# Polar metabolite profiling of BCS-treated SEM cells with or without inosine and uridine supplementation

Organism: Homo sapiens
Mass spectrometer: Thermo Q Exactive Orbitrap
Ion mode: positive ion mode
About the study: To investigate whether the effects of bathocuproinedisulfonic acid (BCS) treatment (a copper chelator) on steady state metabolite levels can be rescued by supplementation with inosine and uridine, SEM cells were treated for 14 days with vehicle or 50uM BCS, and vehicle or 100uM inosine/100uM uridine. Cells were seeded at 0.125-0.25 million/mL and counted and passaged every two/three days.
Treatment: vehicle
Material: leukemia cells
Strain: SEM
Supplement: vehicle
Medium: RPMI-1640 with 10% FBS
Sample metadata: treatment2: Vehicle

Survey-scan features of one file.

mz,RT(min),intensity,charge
295.085,7.03,1.3e5,-
381.149,7.03,1.2e5,-
213.160,7.03,1.0e5,-
498.109,7.03,8.7e4,-
155.034,7.03,7.8e4,-
203.062,7.03,7.7e4,-
122.077,7.05,3.0e5,-
359.038,7.05,2.7e5,-
209.003,7.05,1.7e5,-
445.382,7.05,1.3e5,-
763.597,7.05,1.3e5,-
282.117,7.05,1.2e5,-
188.055,7.05,1.2e5,-
178.035,7.05,1.2e5,-
440.103,7.05,1.1e5,-
347.017,7.05,1.1e5,-
836.612,7.05,1.1e5,-
772.582,7.05,1.0e5,-
744.588,7.05,1.0e5,-
353.324,7.05,9.1e4,-
271.042,7.07,3.9e5,-
454.118,7.07,3.3e5,-
284.097,7.07,2.2e5,-
500.105,7.07,2.2e5,-
330.047,7.07,1.4e5,-
735.571,7.07,1.1e5,-
138.079,7.07,1.1e5,-
123.055,7.07,1.0e5,-
274.274,7.07,9.7e4,-
325.031,7.07,9.3e4,-
102.128,7.07,8.4e4,-
158.081,7.07,8.2e4,-
401.214,7.09,1.5e5,-
173.044,7.09,1.4e5,-
187.071,7.09,1.3e5,-
176.055,7.09,1.3e5,-
331.149,7.09,1.2e5,-
118.050,7.09,1.0e5,-
191.038,7.09,7.6e4,-
247.140,7.11,4.4e5,-
357.081,7.11,2.3e5,-
399.088,7.11,1.8e5,-
201.039,7.11,1.3e5,-
154.050,7.11,1.2e5,-
241.154,7.11,1.0e5,-
193.047,7.13,1.1e5,-
506.257,7.13,9.7e4,-
252.144,7.14,7.6e5,-
294.116,7.14,1.1e5,-
230.113,7.14,9.6e4,-
275.135,7.14,9.1e4,-
142.086,7.14,8.8e4,-
237.196,7.14,8.1e4,-
366.139,7.16,2.4e5,-
280.162,7.16,1.5e5,-
397.073,7.18,4.7e5,-
410.373,7.18,1.3e5,-
238.092,7.18,1.3e5,-
392.118,7.18,1.2e5,-
815.633,7.18,1.1e5,-
199.144,7.18,9.3e4,-
138.091,7.18,9.0e4,-
146.081,7.20,2.8e5,-
319.076,7.20,1.7e5,-
162.076,7.20,1.6e5,-
186.124,7.20,1.1e5,-
253.147,7.20,9.3e4,-
205.068,7.22,6.9e5,-
263.087,7.22,2.1e5,-
187.108,7.22,1.7e5,-
231.030,7.22,1.2e5,-
150.112,7.22,1.2e5,-
160.060,7.22,1.1e5,-
116.075,7.22,1.1e5,-
160.024,7.22,1.0e5,-
205.118,7.24,2.0e5,-
291.082,7.24,1.4e5,-
230.006,7.24,1.3e5,-
321.092,7.24,1.2e5,-
271.095,7.24,1.1e5,-
215.035,7.24,9.8e4,-
140.034,7.24,7.7e4,-
220.081,7.26,6.9e5,-
316.063,7.26,1.7e5,-
236.014,7.26,1.4e5,-
315.174,7.26,1.2e5,-
242.175,7.26,8.6e4,-
410.129,7.26,8.4e4,-
332.146,7.28,1.0e5,-
290.056,7.28,8.5e4,-
234.076,7.30,2.8e5,-
277.102,7.30,1.8e5,-
375.198,7.30,1.7e5,-
123.040,7.30,1.7e5,-
191.103,7.30,1.6e5,-
537.192,7.30,1.1e5,-
286.061,7.30,1.1e5,-
336.073,7.30,1.0e5,-
103.955,7.30,1.0e5,-
192.059,7.30,9.4e4,-
